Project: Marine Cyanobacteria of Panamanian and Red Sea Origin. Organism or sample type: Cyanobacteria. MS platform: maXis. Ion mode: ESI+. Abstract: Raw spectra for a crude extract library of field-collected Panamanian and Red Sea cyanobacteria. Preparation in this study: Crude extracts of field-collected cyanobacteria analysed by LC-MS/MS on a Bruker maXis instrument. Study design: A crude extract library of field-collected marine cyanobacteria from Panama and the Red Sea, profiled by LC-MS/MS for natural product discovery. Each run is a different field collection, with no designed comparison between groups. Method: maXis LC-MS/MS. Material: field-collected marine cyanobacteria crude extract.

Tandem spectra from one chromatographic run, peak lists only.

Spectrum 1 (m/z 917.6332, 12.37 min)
strong (>30%): 463.301 507.330 789.990 914.594 915.600 917.627
medium (5-30%): 121.100 247.092 265.181 277.119 291.238 311.114 358.268 361.049 402.259 418.187 489.321 489.337 551.354 565.958 569.290 582.241 587.304 605.271 613.312 677.984 745.480 790.093 802.541 806.502 832.613 854.592 857.600 858.623 859.632 861.609

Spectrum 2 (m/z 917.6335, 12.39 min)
strong (>30%): 914.590 915.609 917.634
medium (5-30%): 165.093 291.246 319.143 351.110 356.149 376.242 393.115 400.183 401.278 402.276 412.227 413.237 445.309 463.305 494.075 507.327 525.251 551.354 569.292 641.249 699.497 716.771 742.451 745.482 789.984 805.486 856.576 857.599 899.578 913.644 914.195 914.682 915.386

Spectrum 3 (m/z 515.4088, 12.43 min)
strong (>30%): 193.119 237.110 515.407
medium (5-30%): 142.938 162.092 238.103 513.365 513.411
weak (<5%): 165.093 194.123 262.254

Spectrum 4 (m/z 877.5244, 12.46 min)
strong (>30%): 877.517
medium (5-30%): 146.985 331.175 332.156 345.189 375.181 390.256 401.266 402.268 406.183 419.273 420.292 445.283 463.304 464.308 499.253 507.325 508.337 525.262 543.277 591.129 873.568 874.585 875.572
weak (<5%): 291.233 595.247 773.526 874.495 874.714 875.641

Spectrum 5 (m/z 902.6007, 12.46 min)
strong (>30%): 899.592 902.589
medium (5-30%): 215.127 239.100 309.132 314.161 326.178 344.187 349.129 358.287 359.277 360.157 360.184 389.175 406.181 475.275 479.257 569.445 730.453 787.517 839.571 840.563 841.568 842.588 844.562 845.538 846.553 847.552 899.502 900.511 900.589
weak (<5%): 358.222 407.194 449.268 790.475 843.571

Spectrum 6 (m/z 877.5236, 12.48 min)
strong (>30%): 877.520
medium (5-30%): 184.073 233.231 291.230 391.211 401.266 402.271 419.281 445.296 463.303 465.313 481.235 507.325 508.326 525.258 543.263 569.277 873.564 875.658
weak (<5%): 108.080 146.130 258.172 296.009 314.175 329.194 357.244 379.179 388.181 406.221 446.287 464.312 596.270 623.406 817.579 874.584 875.594

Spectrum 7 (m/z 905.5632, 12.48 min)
strong (>30%): 902.599 903.596 905.558
medium (5-30%): 145.082 257.113 285.110 303.129 309.137 311.301 314.178 321.128 322.149 331.114 333.133 345.189 349.127 350.135 367.134 377.193 388.169 388.248 405.198 406.186 423.197 431.228 479.270 782.543 782.590 785.522 786.511 789.476 842.565 843.572 845.531 848.556 903.362

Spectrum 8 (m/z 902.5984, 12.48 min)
strong (>30%): 349.127 842.570 899.499 900.583 902.592
medium (5-30%): 161.131 177.081 239.106 247.200 296.168 303.123 331.119 358.283 361.191 367.140 390.252 404.194 423.205 469.335 479.259 730.450 733.411 782.559 785.523 786.513 787.460 789.487 839.568 841.580 843.576 845.538 846.528 899.598 899.725 900.505 900.693

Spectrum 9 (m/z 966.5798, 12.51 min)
strong (>30%): 430.239 964.705 966.580
medium (5-30%): 97.108 174.088 367.258 380.254 381.257 431.242 445.292 463.291 464.300 489.323 507.330 526.263 551.353 552.357 557.461 557.601 558.479 595.375 596.389 799.538 800.594 818.576 962.691 963.595 964.614

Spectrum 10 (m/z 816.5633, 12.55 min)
strong (>30%): 323.113 813.564 814.550 816.555
medium (5-30%): 174.901 199.076 231.101 259.094 274.152 277.108 283.114 287.088 288.127 305.100 320.150 324.117 361.159 362.155 379.173 389.187 412.230 445.252 575.747 641.408 647.379 648.365 700.457 704.425 707.476 753.546 754.537 756.532 758.531 759.506 760.508 761.494

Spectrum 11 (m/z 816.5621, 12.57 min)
strong (>30%): 323.112 816.556
medium (5-30%): 241.083 259.099 263.088 265.107 277.105 283.118 287.090 288.161 293.177 294.174 295.124 305.101 362.169 363.165 379.173 565.385 580.419 587.365 588.354 589.341 591.491 644.414 647.381 699.473 703.430 707.393 754.532 756.541 757.544 758.541 759.498 760.511 813.555 814.558

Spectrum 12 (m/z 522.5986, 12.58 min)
strong (>30%): 522.597
medium (5-30%): 161.123 250.258 262.239 270.321 298.345 504.468 520.439
weak (<5%): 505.489

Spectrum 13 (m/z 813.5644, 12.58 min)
strong (>30%): 293.172 305.100 316.156 323.108 362.161 644.414 704.434 759.498 813.557
medium (5-30%): 167.097 181.051 222.155 233.126 238.205 261.113 287.094 288.155 294.190 295.121 326.145 361.148 428.321 436.223 475.233 565.370 601.415 623.419 626.440 699.479 702.429 707.386 754.531 756.529 757.542 809.534 811.581

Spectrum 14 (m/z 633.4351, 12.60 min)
strong (>30%): 633.431
medium (5-30%): 142.058 175.111 409.183 410.189 411.199 521.307 523.322 630.564 631.435 631.491 631.564

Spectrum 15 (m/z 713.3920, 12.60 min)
strong (>30%): 319.225 713.393
medium (5-30%): 210.073 227.203 249.145 263.172 320.226 321.236 351.188 353.165 385.190 417.152 428.274 472.365 474.383 480.292 498.341 534.526 546.310 675.645 710.576 711.479 711.540 711.601

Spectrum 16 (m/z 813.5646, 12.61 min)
strong (>30%): 231.100 259.097 277.109 293.170 298.143 300.157 305.100 316.161 323.110 362.161 565.387 587.279 590.296 644.415 679.497 701.421 756.539 757.558 759.499 810.320 810.614 811.521 811.534 811.615
medium (5-30%): 133.087 194.088 196.900 287.085 379.160 380.175 658.438 699.411 704.472 738.527 754.527 811.436

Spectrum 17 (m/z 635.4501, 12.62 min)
strong (>30%): 633.433 635.447
medium (5-30%): 409.185 468.260 521.306 522.311 523.323 631.474 632.543
weak (<5%): 111.097 184.099 228.189 273.250 353.229 357.295 370.704 409.225 411.195 449.250 467.259 513.357 524.322 526.320 550.273 563.301 585.432 616.106 620.429 632.442 632.494

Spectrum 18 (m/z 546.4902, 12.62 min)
strong (>30%): 159.188 163.147 250.155 257.228 291.195 298.340 528.477 529.453 531.492 533.288 535.453 543.319 543.531 544.495 544.542

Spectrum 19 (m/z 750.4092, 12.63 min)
strong (>30%): 709.380 710.383 711.380
medium (5-30%): 313.274 574.509 586.485 693.354 694.360 709.309 712.385 746.350 747.516 748.539 750.406
weak (<5%): 204.023 228.083 228.200 238.187 239.829 246.098 400.969 448.310 464.264 476.412 589.482 656.337 689.508 696.342 713.383 714.382 736.616

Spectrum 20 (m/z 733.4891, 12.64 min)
strong (>30%): 733.485
medium (5-30%): 235.098 279.086 297.099 561.341 621.362 673.466 730.524
weak (<5%): 135.084 160.120 179.107 189.090 205.084 207.102 217.085 219.061 223.093 233.079 251.092 261.079 280.093 317.167 353.155 449.218 474.386 492.342 505.273 509.235 562.341 617.404 618.406 622.375 674.475 675.480 729.504 731.522

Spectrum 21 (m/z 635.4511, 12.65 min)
strong (>30%): 633.440 635.449
medium (5-30%): 108.080 521.313 523.322 524.320 632.439
weak (<5%): 249.133 365.197 377.232 409.180 411.202 467.261 468.286 522.297 553.411 620.437 632.524 633.766

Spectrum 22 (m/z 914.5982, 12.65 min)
strong (>30%): 914.595
medium (5-30%): 118.121 247.206 326.171 354.176 372.181 391.288 400.175 418.182 743.457 798.521 800.510 854.575 855.573 856.575 899.562
weak (<5%): 217.086 305.104 314.171 321.129 373.180 377.184 378.189 379.193 382.168 384.172 407.175 486.281 507.338 802.452 834.625 857.600 901.571 910.689 912.594 912.653

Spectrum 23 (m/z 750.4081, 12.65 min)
strong (>30%): 709.379 710.383 711.378 748.529
medium (5-30%): 228.087 576.394 688.509 689.515 712.383 713.386 747.489 750.403
weak (<5%): 105.073 147.120 211.060 217.103 218.098 229.079 279.191 296.190 306.234 322.206 351.296 441.296 448.323 464.264 481.238 506.344 555.406 577.527 586.478 666.521 695.342 696.332 711.268 714.375

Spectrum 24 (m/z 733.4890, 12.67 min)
strong (>30%): 733.486
medium (5-30%): 189.092 235.095 261.077 279.087 297.099 561.337 621.365 673.467 674.467 730.528 731.524
weak (<5%): 207.103 217.086 233.080 236.097 243.067 251.093 255.078 280.092 281.093 298.100 353.156 432.209 449.210 474.380 475.377 505.281 562.343 591.564 617.409 618.404 622.367 675.471 677.436 731.605

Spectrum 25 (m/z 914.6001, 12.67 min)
strong (>30%): 914.595
medium (5-30%): 332.181 354.171 372.184 390.185 400.171 418.183 854.580 855.580 856.579 911.580 911.644 912.644
weak (<5%): 278.215 293.106 313.180 314.171 326.165 336.165 351.105 378.189 379.197 383.174 383.270 400.229 420.192 438.220 456.236 463.311 474.249 744.450 796.592 799.535 802.473 804.481 857.607

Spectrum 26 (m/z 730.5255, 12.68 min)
strong (>30%): 207.100 279.085 297.098 673.464 730.524
medium (5-30%): 215.071 217.085 233.079 234.088 235.094 251.091 261.076 262.073 280.088 298.102 353.160 449.220 465.287 494.364 505.281 506.269 509.235 515.378 539.356 561.338 562.343 595.433 616.386 617.410 618.397 621.361 622.366 652.486 666.541 674.468 728.506

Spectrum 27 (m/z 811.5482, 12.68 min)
strong (>30%): 699.418 811.540
medium (5-30%): 130.158 146.118 208.106 247.209 276.192 277.158 282.117 287.093 307.101 362.153 417.291 445.296 477.314 486.374 507.328 508.337 541.357 553.393 587.292 588.292 644.411 678.466 699.208 700.409 700.494 702.397 723.528 754.525 756.538 786.512 807.414 807.475 808.593 809.510

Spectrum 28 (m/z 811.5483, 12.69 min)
strong (>30%): 699.417 811.548
medium (5-30%): 261.181 290.174 293.175 323.107 335.256 362.161 430.304 446.307 463.300 477.313 507.334 508.333 522.382 534.270 535.292 553.386 569.281 587.300 588.305 642.394 644.399 700.425 808.599 809.540
weak (<5%): 344.194 445.292 704.427 752.646 808.561 809.599

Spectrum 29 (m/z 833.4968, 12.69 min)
strong (>30%): 833.498
medium (5-30%): 118.122 125.076 130.163 146.120 146.982 251.125 267.122 277.107 290.172 295.120 303.122 307.158 334.154 357.246 375.256 401.273 419.279 421.286 429.191 436.199 463.305 464.225 464.304 468.292 481.234 482.236 525.253 547.385 723.430 770.558 829.561 829.616 830.578 831.585
weak (<5%): 184.112

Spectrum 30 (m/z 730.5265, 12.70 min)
strong (>30%): 207.103 233.079 279.086 297.096 353.158 449.208 561.341 618.396 673.467 730.521
medium (5-30%): 161.098 189.093 215.076 217.084 233.137 235.095 236.150 239.090 251.090 261.075 275.138 280.089 409.224 450.214 504.266 506.276 531.393 539.355 562.343 617.395 619.393 621.356 622.369 674.464 675.475 728.509

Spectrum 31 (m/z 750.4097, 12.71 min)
strong (>30%): 709.380 710.384 711.380
medium (5-30%): 688.515 712.382 748.533
weak (<5%): 217.101 228.084 446.315 464.258 506.343 507.341 524.279 576.379 636.405 653.312 689.509 693.345 693.497 694.334 694.351 711.961 713.391 714.916 747.530 750.412

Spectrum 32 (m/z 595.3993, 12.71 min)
strong (>30%): 595.397
medium (5-30%): 155.085 156.092 157.100 167.086 168.091 169.100 171.123 182.108 197.134 198.138 279.137 313.280 314.286 337.268 338.338 339.349 342.182 593.392
weak (<5%): 107.086 128.062 215.141 535.377 536.398 575.505 576.517

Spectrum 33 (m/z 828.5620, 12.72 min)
strong (>30%): 828.559
medium (5-30%): 118.120 150.090 301.115 311.305 328.152 334.163 346.166 357.234 374.159 392.169 400.243 419.277 463.301 656.412 657.414 768.541 769.530 770.549 811.512 825.560 826.532 826.583
weak (<5%): 129.055 179.111 249.105 288.159 342.214 347.171 363.149 417.285 489.268 517.348 588.405 658.420 659.467

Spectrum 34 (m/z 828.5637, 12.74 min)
strong (>30%): 828.559
medium (5-30%): 118.089 249.110 260.163 277.110 279.163 286.142 288.160 295.122 302.176 310.139 328.151 334.166 335.163 346.159 356.150 374.159 375.159 392.169 401.260 544.287 656.411 657.419 658.426 716.439 718.442 768.540 769.542 770.551 771.554
weak (<5%): 122.094 207.133 256.174 306.169 389.192 659.448

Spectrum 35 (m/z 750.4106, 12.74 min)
strong (>30%): 709.381 710.381 711.377
medium (5-30%): 693.344 712.379 713.383 748.536
weak (<5%): 164.011 223.097 251.060 319.226 334.211 495.294 496.293 632.422 637.391 653.327 694.347 696.359 711.502 746.570 747.354 747.508 750.414

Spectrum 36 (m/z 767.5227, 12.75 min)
strong (>30%): 543.270 767.518
medium (5-30%): 237.150 247.208 307.084 463.238 463.304 484.695 500.392 544.272 655.394 656.394 657.423 712.369 764.531 764.637 765.501 765.547 765.632
weak (<5%): 146.122 236.179 375.245 401.267 419.263 464.313 469.375 501.406 617.542 763.526 764.473

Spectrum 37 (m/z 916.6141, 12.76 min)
strong (>30%): 914.593 916.611
medium (5-30%): 296.163 303.124 314.177 321.131 330.170 332.187 333.188 342.167 351.104 360.179 376.168 378.190 379.194 400.178 418.185 486.281 744.461 794.554 796.564 854.574 856.590 857.595 858.597 913.633 914.691
weak (<5%): 333.093 344.186 354.171 372.181 569.278 684.436 742.454 795.558 797.566

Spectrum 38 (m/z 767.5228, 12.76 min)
strong (>30%): 463.302 543.267 655.394 767.519
medium (5-30%): 146.116 181.020 236.160 401.267 402.279 445.294 464.306 500.396 536.361 544.270 545.290 597.301 656.396 657.398 746.549 746.622 763.543 764.313 764.535 764.645 765.497 765.538 765.641
weak (<5%): 190.094 291.236 329.145 465.321 501.402 567.321 658.335

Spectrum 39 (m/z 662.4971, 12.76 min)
strong (>30%): 662.496
medium (5-30%): 206.045 318.192 336.179 337.157 400.424 420.305 421.303 421.374 448.298 449.291 550.372 551.369 659.432 659.508 660.424
weak (<5%): 308.188 420.202 643.568

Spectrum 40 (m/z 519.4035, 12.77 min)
strong (>30%): 517.376 519.401
medium (5-30%): 226.115 237.154 366.129 503.270 516.417 517.471
weak (<5%): 477.348
